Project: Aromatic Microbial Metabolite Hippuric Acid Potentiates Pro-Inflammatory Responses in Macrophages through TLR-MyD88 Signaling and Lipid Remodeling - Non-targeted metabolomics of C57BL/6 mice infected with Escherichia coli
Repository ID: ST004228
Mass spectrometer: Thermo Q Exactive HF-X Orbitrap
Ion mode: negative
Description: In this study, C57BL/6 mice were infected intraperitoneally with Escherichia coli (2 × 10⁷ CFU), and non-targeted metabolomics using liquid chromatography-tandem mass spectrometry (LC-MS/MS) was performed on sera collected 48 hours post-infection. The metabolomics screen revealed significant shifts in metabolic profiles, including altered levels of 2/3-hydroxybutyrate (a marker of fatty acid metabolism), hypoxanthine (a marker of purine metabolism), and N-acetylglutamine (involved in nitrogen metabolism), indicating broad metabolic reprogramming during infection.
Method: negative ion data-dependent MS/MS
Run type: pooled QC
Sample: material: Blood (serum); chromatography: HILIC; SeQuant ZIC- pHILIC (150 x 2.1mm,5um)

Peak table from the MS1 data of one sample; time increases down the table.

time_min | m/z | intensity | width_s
20.32 | 117.929 | 1.4e6 | 11
20.36 | 161.914 | 2.2e6 | 5
20.36 | 163.113 | 7.0e5 | 7
20.36 | 76.970 | 4.6e5 | 17
20.37 | 101.061 | 4.1e6 | 6
20.37 | 87.045 | 3.2e6 | 12
20.37 | 86.000 | 9.1e5 | 7
20.39 | 93.035 | 6.3e6 | 4
20.39 | 86.000 | 8.9e5 | 8
20.39 | 90.010 | 6.4e5 | 34
20.39 | 114.934 | 6.2e5 | 113
20.39 | 152.035 | 5.6e5 | 37
20.40 | 117.929 | 1.3e6 | 3
20.42 | 143.916 | 5.1e5 | 4
20.43 | 91.022 | 6.1e6 | 4
20.43 | 138.020 | 4.5e6 | 16
20.43 | 84.009 | 1.7e6 | 51
20.45 | 93.035 | 6.3e6 | 7
20.45 | 157.123 | 4.2e6 | 13
20.45 | 112.986 | 2.2e6 | 22
20.45 | 129.092 | 2.1e6 | 15
20.45 | 117.929 | 1.4e6 | 5
20.45 | 89.024 | 1.2e6 | 19
20.45 | 163.113 | 6.5e5 | 4
20.45 | 115.040 | 6.4e5 | 127
20.48 | 121.029 | 3.2e6 | 4
20.49 | 161.914 | 2.2e6 | 18
20.49 | 76.970 | 4.4e5 | 12
20.51 | 93.035 | 6.0e6 | 4
20.51 | 86.000 | 7.8e5 | 15
20.57 | 199.170 | 8.6e5 | 89
20.58 | 91.022 | 6.2e6 | 4
20.58 | 143.108 | 4.2e6 | 9
20.58 | 121.029 | 3.5e6 | 10
20.58 | 87.045 | 3.2e6 | 15
20.58 | 143.916 | 7.4e5 | 4
20.58 | 178.903 | 6.7e5 | 64
20.60 | 112.986 | 2.2e6 | 11
20.63 | 93.035 | 6.3e6 | 3
20.63 | 90.010 | 6.5e5 | 6
20.67 | 73.029 | 2.3e6 | 48
20.68 | 115.076 | 4.3e6 | 4
20.68 | 101.061 | 4.3e6 | 4
20.68 | 157.123 | 4.1e6 | 5
20.68 | 219.176 | 3.9e6 | 93
20.68 | 87.045 | 3.2e6 | 3
20.68 | 112.986 | 2.5e6 | 5
20.68 | 129.092 | 2.1e6 | 14
20.68 | 117.929 | 1.4e6 | 5
20.68 | 118.918 | 1.0e6 | 12
20.68 | 93.001 | 8.9e5 | 24
20.68 | 96.970 | 8.5e5 | 8
20.68 | 152.035 | 5.4e5 | 117
20.70 | 75.009 | 1.4e6 | 40
20.73 | 91.022 | 5.9e6 | 6
20.73 | 194.906 | 1.9e6 | 29
20.74 | 101.061 | 4.2e6 | 4
20.74 | 96.970 | 8.0e5 | 15
20.76 | 91.022 | 6.4e6 | 9
20.76 | 129.092 | 2.1e6 | 5
20.76 | 216.854 | 1.5e6 | 29
20.76 | 117.929 | 1.4e6 | 19
20.77 | 93.035 | 6.4e6 | 4
20.77 | 143.108 | 4.2e6 | 4
20.77 | 112.986 | 2.5e6 | 5
20.79 | 101.061 | 4.3e6 | 4
20.80 | 93.001 | 9.3e5 | 4
20.82 | 93.035 | 6.5e6 | 5
20.82 | 76.970 | 4.4e5 | 4
20.85 | 91.022 | 6.1e6 | 9
20.85 | 87.045 | 3.4e6 | 12
20.85 | 171.139 | 1.8e6 | 52
20.85 | 75.009 | 1.5e6 | 5
20.85 | 93.001 | 9.0e5 | 29
20.91 | 161.914 | 1.7e6 | 13
20.91 | 163.113 | 8.4e5 | 17
20.92 | 115.076 | 4.3e6 | 20
20.92 | 143.108 | 4.3e6 | 23
20.92 | 87.045 | 3.3e6 | 9
20.92 | 85.029 | 6.0e5 | 35
20.92 | 76.970 | 4.9e5 | 9
20.93 | 91.022 | 5.9e6 | 9
20.93 | 157.123 | 4.1e6 | 20
20.98 | 146.966 | 2.3e6 | 5
20.99 | 129.092 | 2.1e6 | 14
20.99 | 89.024 | 1.2e6 | 17
21.01 | 121.029 | 3.3e6 | 5
21.01 | 112.986 | 2.8e6 | 14
21.02 | 76.970 | 4.3e5 | 4
21.05 | 91.022 | 6.2e6 | 5
21.05 | 87.045 | 3.5e6 | 9
21.05 | 117.929 | 1.4e6 | 10
21.05 | 114.934 | 5.4e5 | 4
21.07 | 138.020 | 4.5e6 | 4
21.07 | 85.030 | 6.3e5 | 9
21.08 | 171.139 | 1.8e6 | 9
21.08 | 75.009 | 1.4e6 | 4
21.11 | 101.061 | 4.3e6 | 7
21.11 | 112.986 | 3.0e6 | 6
21.11 | 161.914 | 1.3e6 | 5
21.13 | 121.029 | 3.6e6 | 6
21.13 | 146.966 | 2.3e6 | 10
21.14 | 143.108 | 4.7e6 | 7
21.14 | 115.076 | 4.7e6 | 12
21.14 | 101.061 | 4.7e6 | 8
21.14 | 138.020 | 4.6e6 | 5
21.14 | 157.123 | 4.1e6 | 9
21.14 | 129.092 | 2.2e6 | 13
21.14 | 84.009 | 1.7e6 | 85
21.15 | 163.113 | 8.5e5 | 17
21.20 | 93.035 | 6.6e6 | 4
21.20 | 75.009 | 1.7e6 | 9
21.20 | 118.918 | 8.6e5 | 11
21.21 | 112.986 | 3.0e6 | 7
21.21 | 73.030 | 2.3e6 | 10
21.21 | 117.929 | 1.3e6 | 11
21.23 | 87.045 | 3.5e6 | 3
21.23 | 89.024 | 1.2e6 | 3
21.23 | 216.854 | 1.2e6 | 35
21.23 | 96.970 | 8.3e5 | 17
21.24 | 91.022 | 6.2e6 | 4
21.24 | 138.020 | 4.4e6 | 4
21.24 | 121.030 | 3.6e6 | 7
21.24 | 146.966 | 1.9e6 | 4
21.24 | 194.906 | 1.9e6 | 15
21.24 | 75.009 | 1.6e6 | 4
21.24 | 227.202 | 1.4e6 | 151
21.24 | 166.994 | 6.6e5 | 14
21.26 | 101.061 | 4.5e6 | 6
21.26 | 157.123 | 4.2e6 | 10
21.26 | 87.045 | 3.6e6 | 11
21.26 | 85.030 | 7.2e5 | 11
21.27 | 91.022 | 5.8e6 | 11
21.27 | 199.170 | 8.2e5 | 83
21.30 | 76.970 | 4.7e5 | 17
21.32 | 87.045 | 3.3e6 | 3
21.33 | 121.029 | 3.5e6 | 5
21.33 | 146.966 | 2.1e6 | 12
21.33 | 171.139 | 1.9e6 | 11
21.35 | 87.045 | 3.5e6 | 6
21.35 | 112.986 | 3.1e6 | 7
21.35 | 161.914 | 1.1e6 | 11
21.35 | 93.001 | 8.7e5 | 8
21.35 | 178.903 | 8.3e5 | 45
21.35 | 163.113 | 8.2e5 | 5
21.35 | 86.000 | 5.2e5 | 13
21.36 | 129.092 | 2.1e6 | 7
21.38 | 76.970 | 5.2e5 | 4
21.42 | 115.076 | 4.6e6 | 17
21.42 | 138.020 | 4.5e6 | 23
21.42 | 157.123 | 4.1e6 | 5
21.42 | 75.009 | 1.8e6 | 10
21.42 | 89.024 | 1.2e6 | 44
21.42 | 118.918 | 8.1e5 | 8
21.44 | 91.022 | 6.2e6 | 9
21.44 | 101.061 | 4.7e6 | 11
21.44 | 87.045 | 3.7e6 | 7
21.44 | 121.029 | 3.6e6 | 9
21.44 | 112.986 | 3.1e6 | 13
21.44 | 73.029 | 2.5e6 | 20
21.44 | 129.092 | 2.1e6 | 7
21.44 | 96.970 | 7.7e5 | 33
21.44 | 76.970 | 5.3e5 | 8
21.45 | 115.076 | 4.3e6 | 6
21.46 | 163.113 | 8.8e5 | 8
21.49 | 87.045 | 3.5e6 | 6
21.49 | 93.001 | 7.9e5 | 5
21.51 | 75.009 | 1.8e6 | 9
21.55 | 237.125 | 1.7e6 | 111
21.55 | 161.914 | 9.2e5 | 4
21.57 | 91.022 | 5.8e6 | 6
21.57 | 146.966 | 2.2e6 | 11
21.57 | 194.906 | 1.9e6 | 16
21.58 | 143.108 | 4.5e6 | 18
21.58 | 129.092 | 2.0e6 | 5
21.58 | 171.139 | 1.9e6 | 13
21.58 | 90.010 | 6.1e5 | 35
21.58 | 86.000 | 4.8e5 | 9
21.58 | 76.970 | 4.4e5 | 4
21.60 | 101.061 | 4.3e6 | 11
21.60 | 157.123 | 4.1e6 | 16
21.60 | 93.001 | 8.2e5 | 7
21.60 | 166.994 | 6.4e5 | 37
21.61 | 91.022 | 6.0e6 | 9
21.61 | 178.903 | 9.5e5 | 6
21.63 | 115.076 | 4.4e6 | 6
21.67 | 146.966 | 2.2e6 | 6
21.69 | 121.029 | 3.5e6 | 4
21.70 | 87.045 | 3.5e6 | 21
21.71 | 115.076 | 4.2e6 | 4
21.71 | 163.113 | 7.8e5 | 12
21.73 | 194.906 | 1.8e6 | 27
21.77 | 93.035 | 6.4e6 | 7
21.79 | 178.903 | 8.7e5 | 11
21.80 | 101.061 | 4.4e6 | 14
21.80 | 115.076 | 4.3e6 | 11
21.80 | 118.918 | 6.5e5 | 7
21.82 | 91.022 | 5.8e6 | 6
21.85 | 143.108 | 4.3e6 | 18
21.86 | 138.020 | 4.3e6 | 27
